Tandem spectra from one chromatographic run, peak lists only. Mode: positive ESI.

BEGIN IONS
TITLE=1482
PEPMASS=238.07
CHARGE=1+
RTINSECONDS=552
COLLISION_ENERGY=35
120.03 2
180.17 2
202.10 26
210.27 2
220.09 100
221.09 3
END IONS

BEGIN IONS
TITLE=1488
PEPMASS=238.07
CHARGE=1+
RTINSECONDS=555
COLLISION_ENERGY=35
120.12 2
180.11 2
202.09 25
210.30 4
220.09 100
221.08 3
END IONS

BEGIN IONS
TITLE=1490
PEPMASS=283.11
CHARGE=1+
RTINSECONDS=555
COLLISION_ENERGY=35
104.03 3
134.07 7
135.12 3
211.16 3
247.23 4
264.34 2
265.37 36
266.02 100
END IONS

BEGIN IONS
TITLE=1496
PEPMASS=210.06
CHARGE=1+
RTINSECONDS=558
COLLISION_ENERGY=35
175.06 8
192.94 100
195.22 3
END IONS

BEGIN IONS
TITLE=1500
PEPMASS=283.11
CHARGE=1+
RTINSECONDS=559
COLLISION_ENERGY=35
104.03 4
134.09 4
163.00 2
247.23 2
265.41 26
266.02 100
END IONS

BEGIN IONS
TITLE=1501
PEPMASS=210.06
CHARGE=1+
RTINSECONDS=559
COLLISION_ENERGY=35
174.97 9
192.96 100
195.23 2
END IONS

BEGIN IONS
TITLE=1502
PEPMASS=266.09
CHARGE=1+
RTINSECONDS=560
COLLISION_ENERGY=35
84.99 10
86.05 28
97.13 2
104.04 100
122.12 3
126.95 10
144.97 37
162.96 61
210.28 6
224.19 10
229.27 2
230.03 8
237.37 6
238.33 7
247.21 5
248.22 10
251.24 6
265.95 5
END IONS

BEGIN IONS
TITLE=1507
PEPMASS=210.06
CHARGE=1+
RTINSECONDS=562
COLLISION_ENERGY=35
175.00 7
192.93 100
END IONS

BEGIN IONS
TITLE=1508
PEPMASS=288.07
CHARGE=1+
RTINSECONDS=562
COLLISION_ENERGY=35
126.03 9
158.14 12
185.05 40
198.06 2
201.28 4
202.13 2
203.13 3
225.98 7
228.24 3
229.21 2
242.11 2
243.04 2
259.35 2
270.22 100
272.44 2
273.26 4
END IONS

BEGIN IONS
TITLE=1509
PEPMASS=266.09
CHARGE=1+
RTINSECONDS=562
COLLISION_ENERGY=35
84.92 8
86.04 26
103.98 100
127.06 9
144.13 4
145.12 33
162.91 62
210.19 5
220.19 3
222.32 3
223.27 3
224.26 7
230.01 8
237.35 5
238.32 6
247.32 8
248.13 8
251.24 7
END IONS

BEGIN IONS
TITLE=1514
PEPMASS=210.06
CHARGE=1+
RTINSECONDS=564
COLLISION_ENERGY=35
175.08 8
192.99 100
END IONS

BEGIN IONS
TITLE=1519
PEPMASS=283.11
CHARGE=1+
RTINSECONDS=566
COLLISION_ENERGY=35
104.11 3
134.06 11
135.09 3
162.96 2
211.17 5
247.41 3
265.44 50
266.06 100
267.26 3
END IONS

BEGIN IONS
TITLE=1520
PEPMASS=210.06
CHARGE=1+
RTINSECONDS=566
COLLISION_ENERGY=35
175.04 8
192.94 100
END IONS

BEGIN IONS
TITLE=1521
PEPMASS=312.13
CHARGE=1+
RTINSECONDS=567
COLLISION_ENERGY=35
126.98 4
133.07 40
144.97 8
162.96 25
180.19 3
258.79 15
284.12 3
294.86 100
END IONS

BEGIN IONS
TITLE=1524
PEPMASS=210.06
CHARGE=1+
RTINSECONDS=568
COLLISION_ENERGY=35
175.07 7
192.93 100
END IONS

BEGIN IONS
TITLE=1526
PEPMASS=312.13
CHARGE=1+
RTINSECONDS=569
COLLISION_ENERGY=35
126.97 4
133.07 46
145.07 11
162.96 25
258.93 17
276.75 2
284.08 3
294.20 15
294.93 100
END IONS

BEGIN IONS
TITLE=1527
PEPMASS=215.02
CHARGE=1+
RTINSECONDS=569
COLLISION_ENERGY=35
74.03 10
88.03 3
99.04 3
116.01 7
127.96 4
130.13 4
155.02 11
158.15 4
159.02 6
169.04 42
171.06 10
172.24 6
173.06 7
174.11 5
187.00 13
192.30 3
197.05 100
198.15 18
END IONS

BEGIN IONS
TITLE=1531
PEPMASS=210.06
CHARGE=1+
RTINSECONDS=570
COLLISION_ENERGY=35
175.12 8
192.98 100
END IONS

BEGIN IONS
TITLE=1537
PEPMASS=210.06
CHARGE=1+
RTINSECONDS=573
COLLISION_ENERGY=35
174.96 8
192.96 100
END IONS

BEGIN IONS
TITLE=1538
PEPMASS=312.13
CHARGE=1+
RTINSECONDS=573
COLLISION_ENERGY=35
127.01 2
133.08 38
145.02 9
163.05 23
180.06 2
258.96 15
284.13 3
294.89 100
END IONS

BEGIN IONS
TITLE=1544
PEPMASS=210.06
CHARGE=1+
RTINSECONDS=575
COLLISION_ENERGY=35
175.07 8
192.97 100
END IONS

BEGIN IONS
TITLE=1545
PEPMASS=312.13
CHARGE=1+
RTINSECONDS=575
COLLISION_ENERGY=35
127.07 3
133.08 41
145.06 10
162.99 24
180.10 2
258.98 16
294.88 100
END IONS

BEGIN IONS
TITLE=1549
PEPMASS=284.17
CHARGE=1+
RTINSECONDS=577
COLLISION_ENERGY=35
135.10 17
150.14 16
165.03 71
230.84 10
238.16 11
239.19 100
241.23 15
242.14 15
248.43 18
249.18 33
255.21 28
256.23 9
265.25 12
266.16 63
267.20 27
268.54 14
269.30 24
284.28 12
END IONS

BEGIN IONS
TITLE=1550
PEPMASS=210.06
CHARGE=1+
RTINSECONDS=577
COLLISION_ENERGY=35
175.09 8
192.94 100
END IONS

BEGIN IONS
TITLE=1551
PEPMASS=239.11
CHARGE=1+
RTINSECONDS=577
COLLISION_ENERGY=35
85.05 5
127.01 8
133.05 4
145.02 25
155.08 3
162.94 100
185.09 6
193.01 3
195.17 4
196.19 7
197.21 4
202.99 14
209.17 6
210.14 15
211.19 7
220.12 4
221.06 23
223.28 6
END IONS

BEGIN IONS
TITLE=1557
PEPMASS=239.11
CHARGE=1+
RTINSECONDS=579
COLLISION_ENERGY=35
84.93 4
127.11 10
133.04 6
145.09 29
155.07 4
162.89 100
185.00 6
193.18 4
195.12 5
196.14 8
197.09 8
203.06 14
209.34 7
210.21 22
211.19 10
221.07 26
222.08 5
223.17 7
END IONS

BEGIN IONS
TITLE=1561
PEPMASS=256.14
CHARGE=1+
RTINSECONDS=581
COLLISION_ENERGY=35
86.03 2
96.99 12
99.04 10
114.03 25
123.99 13
155.11 100
210.15 4
211.17 5
212.23 3
215.16 2
228.34 3
238.45 19
239.13 94
241.17 3
END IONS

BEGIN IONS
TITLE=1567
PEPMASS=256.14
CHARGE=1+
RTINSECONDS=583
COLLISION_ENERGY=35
86.00 2
97.04 11
99.06 9
114.00 24
124.02 23
155.09 100
186.14 2
210.05 4
211.16 5
212.16 3
214.45 2
215.07 3
228.24 3
238.43 16
239.12 90
241.21 3
END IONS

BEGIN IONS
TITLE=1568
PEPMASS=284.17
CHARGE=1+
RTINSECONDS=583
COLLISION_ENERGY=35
135.19 18
149.20 14
150.20 13
165.13 71
212.14 14
223.95 13
238.63 29
239.29 100
241.23 19
242.22 19
248.62 25
249.24 45
255.33 24
256.35 14
265.61 16
266.25 55
267.11 26
269.20 19
END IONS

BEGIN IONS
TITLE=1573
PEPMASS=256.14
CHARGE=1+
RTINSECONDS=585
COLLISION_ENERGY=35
86.10 2
97.02 12
99.15 8
114.05 24
123.97 29
155.11 100
210.12 3
211.14 7
212.14 4
215.02 2
228.23 2
238.95 96
241.10 3
256.17 2
END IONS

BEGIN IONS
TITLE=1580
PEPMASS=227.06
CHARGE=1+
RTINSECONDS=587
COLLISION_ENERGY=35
100.00 2
109.11 2
141.96 100
158.82 3
169.12 7
181.07 4
183.07 8
191.22 4
195.24 2
199.21 2
208.47 5
209.21 44
210.40 3
END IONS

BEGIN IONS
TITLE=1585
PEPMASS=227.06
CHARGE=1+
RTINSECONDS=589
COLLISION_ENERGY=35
100.14 2
124.04 2
140.10 2
142.08 100
159.14 3
167.21 2
169.16 6
181.19 3
183.15 5
191.15 5
199.12 3
209.17 43
END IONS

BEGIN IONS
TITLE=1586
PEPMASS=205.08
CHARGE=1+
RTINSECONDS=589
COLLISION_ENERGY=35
74.03 24
75.08 21
101.99 11
103.05 13
119.12 2
120.06 17
121.03 18
144.10 22
145.05 83
159.07 11
160.05 38
162.17 4
165.09 4
178.13 3
183.02 2
188.05 9
189.10 100
END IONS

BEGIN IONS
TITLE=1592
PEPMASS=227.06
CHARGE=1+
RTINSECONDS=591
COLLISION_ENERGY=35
124.02 3
140.09 3
142.08 100
159.04 3
169.20 7
181.16 2
183.09 4
185.05 2
191.07 3
195.11 3
199.15 3
209.16 38
211.14 2
226.76 2
END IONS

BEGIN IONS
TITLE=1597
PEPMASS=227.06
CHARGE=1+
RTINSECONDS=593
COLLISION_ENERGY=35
124.13 3
140.16 4
142.01 100
159.02 4
169.14 9
181.13 5
183.04 5
186.14 2
191.15 3
199.01 4
209.14 43
210.18 2
211.33 3
227.17 2
END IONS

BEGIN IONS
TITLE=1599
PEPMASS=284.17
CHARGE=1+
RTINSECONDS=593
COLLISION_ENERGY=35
134.17 13
135.20 18
150.12 17
165.08 49
238.22 15
239.15 100
240.14 13
241.09 19
242.19 20
247.53 12
248.79 86
255.10 15
256.20 18
265.42 27
266.18 48
267.07 17
268.26 12
269.31 31
END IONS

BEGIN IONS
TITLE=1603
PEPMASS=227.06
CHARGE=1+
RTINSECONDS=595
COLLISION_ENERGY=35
100.11 2
124.10 3
139.99 4
142.02 100
169.14 7
181.19 5
182.48 3
183.22 4
185.24 2
191.28 3
198.32 2
199.25 4
209.15 41
210.11 3
227.18 2
END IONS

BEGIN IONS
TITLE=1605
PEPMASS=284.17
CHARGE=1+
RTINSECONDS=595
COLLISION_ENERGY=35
134.44 13
150.19 12
165.04 38
213.31 12
227.26 23
228.45 12
231.00 14
239.21 100
240.41 13
241.20 23
242.16 20
247.41 20
248.81 96
255.21 32
265.64 18
266.42 52
267.27 21
269.29 22
END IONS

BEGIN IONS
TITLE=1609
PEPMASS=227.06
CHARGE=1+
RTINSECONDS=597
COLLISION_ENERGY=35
100.12 2
124.04 3
139.99 3
142.10 100
159.04 3
169.17 8
181.19 4
183.19 2
191.28 3
195.13 3
199.11 3
209.17 55
212.17 2
END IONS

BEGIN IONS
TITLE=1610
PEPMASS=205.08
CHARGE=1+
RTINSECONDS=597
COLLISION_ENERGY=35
72.02 2
73.96 26
75.08 25
102.12 13
103.06 15
116.09 5
118.01 3
120.02 14
121.11 19
144.11 22
145.07 90
159.08 10
160.08 52
162.09 4
165.05 6
178.05 3
188.32 15
189.19 100
END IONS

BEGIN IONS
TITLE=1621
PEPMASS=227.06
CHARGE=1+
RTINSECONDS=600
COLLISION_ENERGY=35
100.02 2
123.08 2
140.06 2
142.14 100
158.95 3
167.17 2
169.12 9
181.05 8
183.18 7
186.10 2
191.18 5
195.08 2
199.10 2
209.10 59
210.04 4
END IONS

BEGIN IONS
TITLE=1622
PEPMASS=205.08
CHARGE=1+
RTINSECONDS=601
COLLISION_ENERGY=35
73.92 22
74.97 19
102.10 12
103.09 13
116.06 3
117.99 4
120.05 12
121.17 22
144.09 16
145.09 75
159.22 12
160.10 39
162.06 5
165.08 7
178.07 4
183.06 4
188.11 13
189.07 100
END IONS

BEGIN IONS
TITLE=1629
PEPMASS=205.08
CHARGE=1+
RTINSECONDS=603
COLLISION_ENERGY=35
74.07 27
75.04 18
101.97 11
103.07 14
116.11 5
119.03 4
120.06 15
121.13 17
144.12 19
145.04 69
159.22 9
160.11 41
162.08 4
165.00 10
178.01 5
182.98 5
188.03 16
189.07 100
END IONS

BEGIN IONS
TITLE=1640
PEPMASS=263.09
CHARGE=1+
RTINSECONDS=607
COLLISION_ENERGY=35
84.04 12
99.98 13
102.09 23
118.08 8
119.99 60
128.13 13
155.10 23
156.10 19
173.07 8
183.12 40
199.04 19
202.13 59
205.16 17
217.05 21
219.15 46
235.22 10
245.11 100
246.20 24
END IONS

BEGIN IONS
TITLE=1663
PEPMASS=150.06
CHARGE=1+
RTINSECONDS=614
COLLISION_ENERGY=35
104.09 36
133.02 100
END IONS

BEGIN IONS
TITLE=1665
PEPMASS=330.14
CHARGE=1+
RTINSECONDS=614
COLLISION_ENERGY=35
133.14 5
151.06 39
156.09 4
184.06 2
201.06 33
237.12 3
278.18 3
284.06 4
285.19 5
294.87 100
312.11 53
312.89 86
END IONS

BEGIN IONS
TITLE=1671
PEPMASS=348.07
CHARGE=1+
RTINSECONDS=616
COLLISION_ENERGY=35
118.97 6
136.04 100
330.33 2
END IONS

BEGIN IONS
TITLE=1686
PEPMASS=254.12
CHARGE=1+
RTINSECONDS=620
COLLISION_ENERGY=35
162.98 6
206.19 2
218.31 3
219.04 11
236.21 27
236.96 100
END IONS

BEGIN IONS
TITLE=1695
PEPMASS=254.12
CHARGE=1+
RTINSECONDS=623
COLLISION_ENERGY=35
162.98 6
208.30 3
209.19 3
213.07 3
218.57 5
219.20 11
225.78 3
231.09 2
236.24 31
236.91 100
239.24 2
254.16 2
END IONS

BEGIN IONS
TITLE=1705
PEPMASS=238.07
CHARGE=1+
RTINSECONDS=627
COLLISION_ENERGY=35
119.99 2
176.09 2
180.06 2
202.09 24
210.22 3
220.09 100
END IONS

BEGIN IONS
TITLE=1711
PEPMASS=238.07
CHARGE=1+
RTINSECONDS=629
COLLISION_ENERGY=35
180.06 2
202.12 25
210.17 3
220.05 100
END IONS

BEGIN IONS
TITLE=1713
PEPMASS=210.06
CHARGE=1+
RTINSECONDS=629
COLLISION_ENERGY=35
175.03 8
182.20 2
192.93 100
195.14 3
END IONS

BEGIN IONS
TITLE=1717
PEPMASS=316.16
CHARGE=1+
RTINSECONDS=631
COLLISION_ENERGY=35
101.02 5
137.00 34
158.15 13
253.03 3
269.92 3
271.04 2
297.79 11
298.85 100
END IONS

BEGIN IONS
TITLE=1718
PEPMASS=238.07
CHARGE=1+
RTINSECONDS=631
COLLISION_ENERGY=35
120.05 2
180.03 2
196.14 2
202.10 22
210.24 5
220.11 100
221.20 3
223.15 2
END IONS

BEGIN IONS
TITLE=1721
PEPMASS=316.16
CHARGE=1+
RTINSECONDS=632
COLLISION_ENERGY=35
100.98 6
137.00 45
158.20 4
271.11 3
297.02 4
298.16 18
298.91 100
END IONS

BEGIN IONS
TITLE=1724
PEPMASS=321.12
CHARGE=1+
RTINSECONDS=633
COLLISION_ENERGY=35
158.27 9
159.18 52
171.19 5
185.13 22
190.42 9
191.18 5
192.30 6
217.06 6
231.09 9
261.03 8
271.47 12
275.12 100
276.15 9
277.02 10
292.59 15
300.29 11
302.52 14
303.22 36
END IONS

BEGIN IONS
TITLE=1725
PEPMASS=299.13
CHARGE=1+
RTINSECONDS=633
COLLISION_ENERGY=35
101.09 12
136.90 27
155.04 5
231.13 7
238.65 6
241.25 5
253.02 100
254.08 5
255.27 11
257.59 6
263.25 5
270.71 25
278.92 5
280.50 10
281.16 44
282.20 23
283.21 7
284.36 8
END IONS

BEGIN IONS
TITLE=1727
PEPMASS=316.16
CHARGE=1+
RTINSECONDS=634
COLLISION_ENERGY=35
101.07 7
136.99 42
158.12 3
269.10 3
271.20 3
297.31 4
298.14 14
298.87 100
END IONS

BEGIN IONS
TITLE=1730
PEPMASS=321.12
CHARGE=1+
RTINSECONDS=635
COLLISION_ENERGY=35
149.06 4
159.01 43
171.23 10
185.05 9
217.14 7
231.15 18
245.30 4
271.30 8
275.10 100
276.24 4
277.35 9
292.61 13
293.30 4
300.38 7
301.14 6
302.55 16
303.22 28
304.32 6
END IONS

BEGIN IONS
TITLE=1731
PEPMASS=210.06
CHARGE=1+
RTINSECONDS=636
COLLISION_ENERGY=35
175.03 8
192.96 100
END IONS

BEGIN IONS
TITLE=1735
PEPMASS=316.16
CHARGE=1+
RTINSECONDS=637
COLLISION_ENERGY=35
101.05 6
137.01 31
158.30 3
231.09 3
253.03 7
270.11 5
271.04 5
274.64 2
297.71 15
298.80 100
316.31 3
END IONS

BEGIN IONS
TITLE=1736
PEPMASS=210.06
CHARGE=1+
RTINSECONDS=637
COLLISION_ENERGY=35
175.04 8
192.97 100
END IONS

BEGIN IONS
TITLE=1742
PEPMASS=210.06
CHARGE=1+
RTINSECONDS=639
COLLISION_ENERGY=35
175.06 8
192.90 100
END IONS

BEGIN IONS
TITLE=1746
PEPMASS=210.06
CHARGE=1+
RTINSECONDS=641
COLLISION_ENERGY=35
174.96 8
192.94 100
END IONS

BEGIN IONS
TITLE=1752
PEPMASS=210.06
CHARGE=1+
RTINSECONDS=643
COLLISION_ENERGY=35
175.07 8
192.90 100
END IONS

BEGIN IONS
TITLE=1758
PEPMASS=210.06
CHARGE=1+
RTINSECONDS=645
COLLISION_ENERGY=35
175.02 8
192.98 100
END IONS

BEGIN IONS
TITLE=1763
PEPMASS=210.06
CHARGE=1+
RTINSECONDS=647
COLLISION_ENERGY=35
162.97 3
175.01 10
179.10 3
192.96 100
END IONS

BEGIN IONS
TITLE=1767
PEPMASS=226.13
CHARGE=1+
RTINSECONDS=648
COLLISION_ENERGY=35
162.97 12
208.81 100
END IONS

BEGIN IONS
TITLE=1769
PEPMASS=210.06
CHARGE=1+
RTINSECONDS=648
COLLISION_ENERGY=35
162.96 4
175.05 9
179.06 3
192.99 100
END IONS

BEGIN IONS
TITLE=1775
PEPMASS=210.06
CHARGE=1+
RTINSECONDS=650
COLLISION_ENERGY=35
162.89 6
175.00 10
179.13 4
192.98 100
194.02 2
END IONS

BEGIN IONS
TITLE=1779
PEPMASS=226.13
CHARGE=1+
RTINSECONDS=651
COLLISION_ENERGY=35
162.99 12
180.13 2
208.85 100
END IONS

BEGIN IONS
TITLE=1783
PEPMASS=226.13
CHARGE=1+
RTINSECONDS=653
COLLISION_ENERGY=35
163.11 11
208.91 100
END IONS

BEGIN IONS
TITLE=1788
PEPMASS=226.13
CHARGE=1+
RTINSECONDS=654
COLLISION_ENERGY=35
163.01 13
180.08 2
208.85 100
END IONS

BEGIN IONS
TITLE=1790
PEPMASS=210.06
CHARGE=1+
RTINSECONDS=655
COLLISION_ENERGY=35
175.11 8
192.90 100
END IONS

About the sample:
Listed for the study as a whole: Medicago truncatula, blank sample
Instrument: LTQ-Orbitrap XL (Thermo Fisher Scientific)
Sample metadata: cultivar: Jemalong A17; treatment: Unlabeled; tissue: shoot; organism: Medicago truncatula
Title: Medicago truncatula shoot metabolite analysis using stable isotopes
